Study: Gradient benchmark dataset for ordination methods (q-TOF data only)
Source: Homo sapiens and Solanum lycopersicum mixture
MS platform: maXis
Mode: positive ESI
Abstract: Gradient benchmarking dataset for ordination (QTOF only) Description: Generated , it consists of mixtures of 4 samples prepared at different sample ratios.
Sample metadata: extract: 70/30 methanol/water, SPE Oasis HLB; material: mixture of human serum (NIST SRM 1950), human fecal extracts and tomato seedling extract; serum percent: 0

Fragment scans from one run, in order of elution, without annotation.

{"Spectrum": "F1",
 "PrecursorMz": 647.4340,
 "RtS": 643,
 "Mz": [647.4352, 645.4226, 644.4636, 590.4263, 589.4289, 459.2784, 346.0138, 339.2204, 291.0949, 253.1038, 184.9835, 184.0710, 162.9646, 142.9783],
 "I": [1000, 35, 18, 24, 36, 23, 21, 32, 33, 18, 22, 20, 30, 19]}

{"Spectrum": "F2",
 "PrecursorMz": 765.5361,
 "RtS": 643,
 "Mz": [475.2776, 463.2752, 441.2993, 440.2885, 440.2569, 387.2790, 349.2647, 336.1626, 311.2972, 295.0992, 251.1219, 191.1055, 185.0723, 184.0745],
 "I": [275, 383, 359, 1000, 292, 256, 297, 235, 285, 235, 282, 211, 297, 268]}

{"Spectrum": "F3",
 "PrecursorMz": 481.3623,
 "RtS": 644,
 "Mz": [481.3616, 479.3505, 451.3627, 318.1545, 237.1162, 227.0981, 193.0844, 191.1095, 181.0758, 179.0703, 166.0972, 165.0921, 149.0946, 137.0919],
 "I": [1000, 126, 41, 45, 52, 45, 46, 74, 63, 119, 67, 226, 56, 51]}

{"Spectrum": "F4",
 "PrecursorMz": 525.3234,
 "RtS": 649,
 "Mz": [523.3431, 429.3673, 428.3702, 299.1896, 219.1363, 205.1209, 191.1124, 184.0747, 166.0939, 165.0898, 164.0826, 163.1140, 149.0930, 133.1019],
 "I": [114, 100, 224, 70, 91, 154, 161, 69, 257, 1000, 441, 78, 79, 147]}

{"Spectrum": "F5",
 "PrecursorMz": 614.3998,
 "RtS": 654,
 "Mz": [335.1661, 334.1597, 332.1430, 296.1022, 295.0986, 291.1071, 281.0842, 278.0965, 277.0884, 275.0739, 263.0700, 255.0680, 238.0663, 237.0539],
 "I": [436, 1000, 156, 67, 194, 80, 74, 213, 243, 167, 106, 123, 67, 97]}

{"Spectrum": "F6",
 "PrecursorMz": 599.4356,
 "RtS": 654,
 "Mz": [355.2107, 338.2078, 337.2038, 320.1987, 319.1936],
 "I": [45, 140, 1000, 116, 722]}

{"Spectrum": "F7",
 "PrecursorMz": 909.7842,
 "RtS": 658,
 "Mz": [444.3914, 443.3886, 427.3843, 426.3875, 425.3771, 407.3653, 271.2429, 217.1940, 207.1742, 203.1805, 189.1631, 189.1239, 147.1171, 109.0996],
 "I": [206, 522, 124, 253, 1000, 332, 148, 473, 478, 428, 190, 118, 233, 141]}

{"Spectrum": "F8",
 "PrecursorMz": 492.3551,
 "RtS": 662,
 "Mz": [475.3430, 474.3449, 457.3328, 456.3238, 233.1934, 211.0621, 194.0474, 193.0538, 193.0266, 192.0473, 165.0888],
 "I": [46, 132, 50, 261, 50, 47, 48, 165, 63, 1000, 56]}

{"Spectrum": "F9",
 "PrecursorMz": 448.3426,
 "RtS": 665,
 "Mz": [319.1852, 203.1082, 182.0810, 166.0943, 165.0902, 165.0551, 151.0707, 147.0418, 137.0912, 137.0582, 136.0758, 123.0460, 119.0489],
 "I": [43, 59, 167, 268, 1000, 321, 46, 103, 53, 41, 416, 156, 50]}

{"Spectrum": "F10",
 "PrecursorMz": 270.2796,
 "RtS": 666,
 "Mz": [270.2789, 231.0262, 223.1731, 130.1202, 121.1028, 116.1013, 102.0904],
 "I": [1000, 38, 36, 46, 38, 59, 109]}

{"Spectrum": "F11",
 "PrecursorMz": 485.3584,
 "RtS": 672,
 "Mz": [485.3567, 483.3797, 482.3694, 453.3694, 339.2139, 322.2796, 321.2780, 187.1467, 187.0751, 186.0664, 165.0938],
 "I": [1000, 785, 32, 62, 36, 171, 793, 45, 71, 52, 45]}

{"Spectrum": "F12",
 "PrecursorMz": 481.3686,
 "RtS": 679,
 "Mz": [481.3624, 479.3492, 479.3184, 284.2831, 256.2644, 255.2308, 227.2156, 165.0871, 161.1390, 149.0948, 121.0633],
 "I": [1000, 94, 86, 51, 129, 117, 50, 73, 56, 53, 54]}
